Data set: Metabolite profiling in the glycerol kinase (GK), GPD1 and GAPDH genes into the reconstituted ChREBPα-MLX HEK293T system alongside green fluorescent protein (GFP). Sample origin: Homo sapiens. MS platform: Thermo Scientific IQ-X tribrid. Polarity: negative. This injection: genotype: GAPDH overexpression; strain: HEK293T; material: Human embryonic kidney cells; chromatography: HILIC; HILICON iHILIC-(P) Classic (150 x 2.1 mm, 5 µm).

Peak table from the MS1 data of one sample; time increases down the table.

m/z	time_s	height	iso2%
197.808	336	3.2e4	-
160.061	336	3.1e4	-
128.041	336	3.1e4	-
160.842	336	3.0e4	-
164.012	336	2.9e4	-
204.064	336	2.9e4	-
199.072	336	2.8e4	-
154.947	336	2.8e4	-
196.065	336	2.8e4	-
236.060	336	2.5e4	-
367.118	336	2.5e4	-
233.924	336	2.4e4	-
215.056	336	2.4e4	-
364.889	336	2.3e4	-
162.839	336	2.3e4	-
254.938	336	2.2e4	-
309.171	336	2.2e4	-
197.958	336	2.1e4	-
313.152	336	2.1e4	-
329.922	336	2.0e4	-
293.176	336	2.0e4	-
310.902	336	2.0e4	-
84.009	336	1.9e4	-
155.057	336	1.9e4	-
202.108	336	1.9e4	-
195.811	336	1.9e4	-
183.041	336	1.8e4	-
73.029	336	1.8e4	-
162.842	336	1.7e4	-
116.050	336	1.7e4	-
343.114	336	1.7e4	-
263.038	336	1.6e4	-
234.098	336	1.6e4	-
279.039	336	1.6e4	-
82.030	336	1.6e4	-
334.974	336	1.6e4	-
238.108	336	1.5e4	-
90.936	336	1.5e4	-
146.028	336	1.5e4	-
264.058	336	1.4e4	-
